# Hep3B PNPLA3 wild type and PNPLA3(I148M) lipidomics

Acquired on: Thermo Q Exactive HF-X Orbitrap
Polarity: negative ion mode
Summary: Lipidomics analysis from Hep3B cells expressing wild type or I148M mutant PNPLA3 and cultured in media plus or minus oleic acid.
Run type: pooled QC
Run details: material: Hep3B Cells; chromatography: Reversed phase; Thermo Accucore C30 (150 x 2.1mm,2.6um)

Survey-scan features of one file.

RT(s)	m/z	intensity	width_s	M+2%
1196	587.4714	5.1e4	10	-
1196	773.6414	3.8e4	22	-
1197	975.7658	1.6e5	5	-
1197	221.8784	8.4e4	9	-
1197	248.9274	7.1e4	8	-
1197	728.0121	3.8e4	8	-
1198	222.8779	1.6e5	21	-
1198	949.7507	1.0e5	5	-
1198	250.1085	1.0e5	5	-
1198	214.4515	9.4e4	6	-
1198	248.9845	9.4e4	11	-
1198	457.3883	7.0e4	72	-
1198	303.9135	5.7e4	30	-
1198	330.0359	4.4e4	22	-
1198	373.0494	4.2e4	20	-
1198	440.8888	4.1e4	8	-
1198	223.0282	4.0e4	53	-
1199	286.0268	2.0e5	36	-
1199	1478.0073	1.4e5	12	-
1199	220.8772	1.2e5	8	-
1199	216.8792	1.1e5	9	-
1199	407.1686	9.7e4	81	-
1199	1377.9796	5.5e4	11	-
1199	1545.9937	5.2e4	10	-
1199	288.1398	5.0e4	39	-
1199	285.9085	4.5e4	11	-
1199	539.5049	4.2e4	19	-
1200	312.1720	5.0e4	9	-
1200	372.9015	4.6e4	18	-
1200	394.8917	4.4e4	16	-
1200	210.9687	4.1e4	34	-
1201	248.8916	1.2e5	10	-
1201	639.5928	1.1e5	89	-
1201	1482.0375	5.2e4	16	-
1201	727.5104	5.0e4	11	-
1201	285.0315	4.2e4	37	-
1201	442.8939	9.3e4	10	-
1201	541.4834	8.7e4	77	-
1201	522.9143	5.2e4	30	-
1201	530.8670	4.4e4	6	-
1201	850.7878	3.8e4	6	-
1202	594.5913	9.6e4	90	-
1202	455.4106	7.4e4	20	-
1202	695.6548	6.1e4	12	-
1202	296.8926	5.9e4	26	-
1202	650.8687	3.9e4	8	-
1203	656.8851	1.2e5	10	-
1203	859.5876	7.6e4	5	-
1203	566.9026	4.1e4	5	-
1203	724.8727	4.0e4	5	-
1203	557.5023	4.0e4	45	-
1203	757.6466	3.9e4	23	-
1203	364.8795	3.9e4	6	-
1203	462.3224	3.8e4	15	-
1204	813.5978	2.3e5	8	14
1204	797.6020	1.2e5	7	-
1204	538.9595	9.3e4	34	-
1204	793.6288	8.9e4	8	-
1204	473.2826	5.2e4	28	-
1204	604.8715	4.8e4	6	-
1204	578.8687	4.6e4	5	-
1204	299.2590	4.4e4	24	-
1204	624.8680	4.1e4	7	-
1205	248.9360	7.1e4	17	-
1205	606.9474	4.5e4	7	-
1206	504.9363	2.4e5	27	-
1206	248.9881	5.7e4	6	-
1206	367.9606	5.3e4	32	-
1206	297.0589	5.3e4	37	-
1206	748.6194	4.2e4	14	-
1206	572.9245	3.9e4	6	-
1207	315.2538	4.6e4	133	-
1207	369.9647	4.4e4	31	-
1208	348.9539	1.2e5	35	-
1208	248.9797	9.2e4	15	-
1208	396.9676	5.2e4	5	-
1208	345.0552	3.9e4	13	-
1208	352.9880	3.8e4	11	-
1209	298.9571	5.6e4	6	-
1210	248.9482	2.0e5	10	-
1210	248.9753	1.7e5	6	-
1210	249.0353	1.7e5	9	-
1210	334.9972	1.5e5	18	-
1210	218.8776	6.9e4	5	-
1210	357.0112	6.7e4	36	-
1210	330.9935	5.9e4	8	-
1210	376.9036	4.1e4	9	-
1210	977.7813	1.2e5	6	-
1210	387.1024	5.2e4	8	-
1210	356.1440	4.3e4	7	-
1211	951.7660	1.5e5	8	42
1211	925.7505	1.5e5	5	-
1213	257.0519	4.2e4	11	-
1214	336.9415	1.1e5	13	-
1214	891.7220	5.9e4	6	42
1214	215.1284	4.0e4	43	-
1215	849.7191	2.0e5	5	21
1215	225.0073	1.1e5	9	-
1215	217.0003	4.9e4	6	-
1215	299.0262	4.3e4	8	-
